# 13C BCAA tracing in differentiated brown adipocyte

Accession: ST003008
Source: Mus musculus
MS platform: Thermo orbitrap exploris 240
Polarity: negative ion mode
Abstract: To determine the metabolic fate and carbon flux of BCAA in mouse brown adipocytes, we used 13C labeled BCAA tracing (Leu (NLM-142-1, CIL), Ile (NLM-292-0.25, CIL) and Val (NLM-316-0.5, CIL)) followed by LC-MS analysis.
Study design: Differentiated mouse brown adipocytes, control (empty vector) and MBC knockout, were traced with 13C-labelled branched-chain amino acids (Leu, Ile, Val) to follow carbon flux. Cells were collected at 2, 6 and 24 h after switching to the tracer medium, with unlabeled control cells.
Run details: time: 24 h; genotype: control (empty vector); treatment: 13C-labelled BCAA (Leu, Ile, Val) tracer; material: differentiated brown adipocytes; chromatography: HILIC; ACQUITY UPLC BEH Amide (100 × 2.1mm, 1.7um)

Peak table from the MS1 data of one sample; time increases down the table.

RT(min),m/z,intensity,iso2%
0.54,72.9931,9.6e4,-
0.54,118.9269,9.2e4,-
0.55,410.1616,1.0e6,-
0.55,179.9890,7.8e5,-
0.55,441.2525,6.3e5,-
0.55,455.2683,4.0e5,-
0.55,423.1610,4.0e5,-
0.55,315.1366,3.7e5,-
0.55,161.9136,3.3e5,-
0.55,81.2968,2.9e5,-
0.55,489.1904,2.7e5,-
0.55,426.1355,2.6e5,-
0.55,243.0333,2.5e5,-
0.55,417.2102,2.0e5,-
0.55,281.1342,2.0e5,-
0.55,94.0047,1.9e5,-
0.55,277.1809,1.8e5,-
0.55,186.0773,1.6e5,-
0.55,233.0854,1.6e5,-
0.55,503.2061,1.5e5,-
0.55,230.0129,1.5e5,-
0.55,279.1272,1.4e5,-
0.55,129.0306,1.3e5,-
0.55,301.0720,1.3e5,-
0.55,385.1391,9.7e4,-
0.55,79.9564,8.8e4,-
0.55,631.4379,8.7e4,-
0.55,99.0074,7.9e4,-
0.55,491.0145,7.8e4,-
0.55,132.8679,7.7e4,-
0.55,212.0023,1.1e6,-
0.55,183.0118,9.2e5,-
0.55,651.3759,9.0e5,-
0.55,281.0596,7.0e5,-
0.55,623.3447,6.9e5,-
0.55,659.3423,6.5e5,-
0.55,200.9864,6.3e5,-
0.55,673.3578,5.2e5,-
0.55,409.1453,4.7e5,-
0.55,665.3915,3.4e5,-
0.55,201.9665,3.1e5,-
0.55,412.1199,3.1e5,-
0.55,77.7929,2.7e5,-
0.55,475.1747,2.4e5,-
0.55,425.1094,2.2e5,-
0.55,135.9711,2.0e5,-
0.55,197.0274,2.0e5,-
0.55,411.0937,1.5e5,-
0.55,681.3969,1.5e5,-
0.55,236.1089,1.1e5,-
0.55,239.9702,1.1e5,-
0.55,291.1061,9.7e4,-
0.55,481.1236,9.0e4,-
0.55,154.0371,8.9e4,-
0.55,136.1075,7.8e4,-
0.56,396.1459,8.7e5,-
0.56,645.3269,6.4e5,-
0.56,337.1846,6.2e5,-
0.56,483.1692,5.0e5,-
0.56,467.3047,4.6e5,-
0.56,277.1445,2.9e5,-
0.56,158.9391,2.2e5,-
0.56,369.1269,2.2e5,-
0.56,675.3163,1.8e5,-
0.56,202.0271,1.8e5,-
0.56,96.9601,1.8e5,-
0.56,239.9974,1.7e5,-
0.56,138.9707,1.7e5,-
0.56,183.0088,1.6e5,-
0.56,116.0354,1.5e5,-
0.56,100.9336,1.4e5,-
0.56,491.1488,1.4e5,-
0.56,209.9330,9.9e4,-
0.56,125.9503,9.3e4,-
0.56,131.9444,8.9e4,-
0.56,121.0314,8.1e4,-
0.58,323.1689,1.1e6,74
0.58,169.0142,6.9e5,-
0.58,382.1302,6.8e5,-
0.58,283.1376,6.4e5,-
0.59,280.1351,9.6e5,-
0.59,433.0813,4.2e5,-
0.59,126.9530,2.9e5,-
0.59,111.9473,1.9e5,-
0.59,156.9986,1.0e5,-
0.61,295.1375,1.2e6,-
0.61,750.3897,1.1e6,-
0.61,774.4340,9.5e5,-
0.61,547.2619,7.7e5,-
0.61,447.0639,7.4e5,-
0.61,326.9907,2.1e5,-
0.61,305.0234,1.9e5,-
0.61,121.9997,8.5e4,-
0.62,297.0474,9.3e5,-
0.62,561.0725,4.0e5,-
0.62,179.0381,3.3e5,-
0.62,416.0219,1.7e5,-
0.62,209.0454,1.6e5,-
0.62,180.0302,1.4e5,-
0.62,256.9613,7.8e4,-
